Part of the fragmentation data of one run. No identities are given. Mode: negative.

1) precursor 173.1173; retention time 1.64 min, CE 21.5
57.033	11
59.012	13
71.012	15
73.028	7
99.007	16
99.924	84
100.932	28
102.137	5
104.071	4
111.007	6
111.080	31
115.919	62
116.927	100
127.111	9
129.877	8
129.935	12
173.117	63

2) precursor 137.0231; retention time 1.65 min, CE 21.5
93.033	68
93.044	20
126.074	12
137.023	100

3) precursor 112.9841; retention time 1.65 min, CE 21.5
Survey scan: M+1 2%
68.994	100
112.984	11

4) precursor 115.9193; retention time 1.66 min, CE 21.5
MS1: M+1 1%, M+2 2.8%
70.987	2
99.924	9
115.919	100

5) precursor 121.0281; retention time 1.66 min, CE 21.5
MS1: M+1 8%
69.997	5
70.001	3
121.028	100

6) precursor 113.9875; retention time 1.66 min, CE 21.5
68.994	100
69.998	79
97.930	30
113.987	20

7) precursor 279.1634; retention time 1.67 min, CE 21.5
57.033	9
85.028	13
99.007	22
111.007	13
129.018	100
173.008	23
185.045	4
219.014	7
279.163	82

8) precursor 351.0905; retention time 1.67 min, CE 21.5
66.930	6
74.009	7
87.088	9
99.924	25
131.914	100
175.209	7
247.191	7
351.086	10

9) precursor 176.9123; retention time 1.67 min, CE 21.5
65.087	7
100.932	39
115.919	100
116.077	8
138.921	8
144.924	8
162.031	39

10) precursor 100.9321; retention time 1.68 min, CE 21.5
99.924	39
100.891	1
100.924	72
100.932	100
100.961	1
100.968	1

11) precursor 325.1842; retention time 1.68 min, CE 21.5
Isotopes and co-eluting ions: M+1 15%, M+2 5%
53.939	1
84.986	1
135.970	1
174.955	1
183.012	1
221.860	1
325.184	100

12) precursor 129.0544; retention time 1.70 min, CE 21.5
84.937	48
85.028	63
97.930	52
99.924	100
129.054	69

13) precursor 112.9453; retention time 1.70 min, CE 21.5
68.994	100

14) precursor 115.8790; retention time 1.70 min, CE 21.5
99.924	100

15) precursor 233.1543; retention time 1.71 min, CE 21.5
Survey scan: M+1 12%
71.021	3
80.050	1
99.007	1
107.923	1
129.018	1
188.942	1
206.188	1
225.846	1
233.154	100

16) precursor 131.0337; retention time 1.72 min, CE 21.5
56.064	5
57.033	8
85.064	7
87.044	21
99.924	100
103.953	6
113.925	82
115.850	5
131.034	8

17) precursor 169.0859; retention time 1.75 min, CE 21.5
59.969	5
103.973	5
125.096	100
169.085	24

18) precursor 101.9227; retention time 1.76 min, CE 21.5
99.924	100
101.923	34

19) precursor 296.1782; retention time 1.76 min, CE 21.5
50.558	2
55.501	2
69.476	39
80.810	2
97.265	4
97.270	3
185.379	3
296.179	100

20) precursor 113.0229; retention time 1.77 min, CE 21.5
68.994	100

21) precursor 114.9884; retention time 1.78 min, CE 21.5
68.994	20
97.930	11
99.924	100

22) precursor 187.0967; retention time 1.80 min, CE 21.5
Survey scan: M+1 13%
90.867	4
97.930	11
98.938	15
99.924	16
113.925	37
114.933	5
116.927	6
125.096	50
142.928	9
143.898	4
155.842	4
158.892	8
159.893	14
187.097	100

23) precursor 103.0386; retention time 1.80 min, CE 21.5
54.033	8
57.033	29
70.085	80
99.924	10
100.924	100
103.039	19

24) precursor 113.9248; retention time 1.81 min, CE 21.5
68.994	33
69.998	27
97.930	10
113.925	100

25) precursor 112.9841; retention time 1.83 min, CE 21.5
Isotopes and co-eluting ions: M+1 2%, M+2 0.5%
68.994	100
112.984	10

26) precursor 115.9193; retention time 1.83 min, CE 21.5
70.985	2
99.924	10
115.919	100

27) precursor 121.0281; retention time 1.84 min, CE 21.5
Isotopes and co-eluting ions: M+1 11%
106.939	1
113.110	1
121.028	100

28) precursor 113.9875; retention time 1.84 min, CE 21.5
68.994	100
69.997	71
70.001	11
97.930	29
113.988	17

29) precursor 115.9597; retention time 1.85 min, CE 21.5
99.924	100
115.956	6

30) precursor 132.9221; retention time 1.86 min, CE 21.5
100.932	8
115.919	100
116.920	5
132.922	22

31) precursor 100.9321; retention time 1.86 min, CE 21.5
83.929	1
100.932	100

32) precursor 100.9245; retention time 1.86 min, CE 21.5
84.968	1
100.924	100

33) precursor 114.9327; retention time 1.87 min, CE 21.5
68.994	15
69.944	9
69.948	9
97.930	8
99.924	73
114.933	100

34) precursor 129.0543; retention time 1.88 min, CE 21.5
52.034	42
67.017	40
97.929	78
99.924	100
123.919	42
129.054	71

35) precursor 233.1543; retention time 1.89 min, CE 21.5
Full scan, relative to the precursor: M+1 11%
96.034	1
99.007	2
100.924	1
111.007	2
129.018	4
188.942	3
233.154	100

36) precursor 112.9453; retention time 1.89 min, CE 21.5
68.994	100

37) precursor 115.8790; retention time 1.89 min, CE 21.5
69.686	31
99.924	100
115.879	9

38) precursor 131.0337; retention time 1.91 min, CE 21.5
59.007	6
87.044	19
99.924	100
110.936	5
113.925	66
131.034	8

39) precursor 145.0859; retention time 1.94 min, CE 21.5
99.924	10
100.932	76
101.932	9
115.919	100
116.919	11
116.927	5

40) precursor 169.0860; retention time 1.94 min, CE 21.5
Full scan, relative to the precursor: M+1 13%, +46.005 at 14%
63.958	6
121.912	6
125.096	100
134.893	12
169.086	19

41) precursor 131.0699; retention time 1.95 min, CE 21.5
85.064	7
87.044	15
98.937	5
99.924	100
113.925	51
126.156	4
131.070	14

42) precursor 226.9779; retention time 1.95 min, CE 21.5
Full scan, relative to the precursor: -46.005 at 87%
68.994	9
70.231	43
70.235	14
112.984	100
121.231	6
155.210	6

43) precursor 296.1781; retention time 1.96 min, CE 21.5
78.013	2
124.098	2
200.857	4
250.052	2
296.179	100

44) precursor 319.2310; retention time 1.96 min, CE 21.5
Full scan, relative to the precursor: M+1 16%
170.851	2
174.805	2
217.991	3
319.231	100

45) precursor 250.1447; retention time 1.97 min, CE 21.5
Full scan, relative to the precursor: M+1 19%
97.075	2
111.007	2
129.018	4
250.145	100

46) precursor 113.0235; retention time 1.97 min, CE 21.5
68.994	100

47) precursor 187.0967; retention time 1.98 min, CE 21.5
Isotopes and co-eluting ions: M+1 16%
73.106	4
79.902	3
97.930	10
98.937	12
99.924	12
113.925	37
116.927	6
125.096	46
125.126	3
135.841	4
142.897	4
142.928	14
158.892	5
159.892	6
187.097	100

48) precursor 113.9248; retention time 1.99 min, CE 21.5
64.093	1
67.018	1
68.994	34
69.998	32
97.930	10
113.925	100

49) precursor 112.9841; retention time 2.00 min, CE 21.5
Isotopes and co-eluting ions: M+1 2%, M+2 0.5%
68.994	100
112.984	10

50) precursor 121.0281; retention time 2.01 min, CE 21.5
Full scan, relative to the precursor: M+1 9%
76.032	1
100.925	2
114.156	1
121.028	100

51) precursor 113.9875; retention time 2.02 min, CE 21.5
54.063	4
68.994	100
69.997	59
70.000	11
97.062	4
97.930	32
113.988	22

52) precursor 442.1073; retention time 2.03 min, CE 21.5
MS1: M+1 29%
166.218	3
204.113	4
233.291	4
293.179	100
294.182	6

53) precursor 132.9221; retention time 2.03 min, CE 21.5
100.932	5
115.919	100
116.919	4
132.922	21

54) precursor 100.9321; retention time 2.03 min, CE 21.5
99.924	53
100.897	1
100.903	1
100.924	100
100.932	98

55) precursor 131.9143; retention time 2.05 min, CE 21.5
99.924	32
100.932	5
115.919	100

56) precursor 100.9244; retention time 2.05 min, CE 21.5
51.081	1
100.924	100

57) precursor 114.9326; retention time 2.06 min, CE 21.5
68.994	10
90.023	2
97.930	11
99.924	67
114.933	100

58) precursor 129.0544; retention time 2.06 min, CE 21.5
85.028	60
91.090	31
99.924	100
129.054	75

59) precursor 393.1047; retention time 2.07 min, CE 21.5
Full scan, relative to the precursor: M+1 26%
69.029	100
115.919	6
116.927	11
167.811	4
180.890	69
202.228	4
313.147	10
375.223	5
393.103	15

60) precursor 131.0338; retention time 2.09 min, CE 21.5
68.010	5
85.064	11
87.044	26
99.924	100
113.925	71
131.034	9

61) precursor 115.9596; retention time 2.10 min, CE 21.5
99.924	100
115.960	6

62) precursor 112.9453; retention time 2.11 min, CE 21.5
68.994	100

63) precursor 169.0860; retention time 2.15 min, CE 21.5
73.040	8
81.089	7
100.034	6
125.096	100
134.893	18
169.086	25

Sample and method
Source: Solanum lycopersicum
Instrument: Thermo Q Exactive Plus Orbitrap
Material: roots
Treatment: hypoxia (48 h waterlogging)
Strain: Moneymaker
Method: C30 reversed phase, negative mode
Extract: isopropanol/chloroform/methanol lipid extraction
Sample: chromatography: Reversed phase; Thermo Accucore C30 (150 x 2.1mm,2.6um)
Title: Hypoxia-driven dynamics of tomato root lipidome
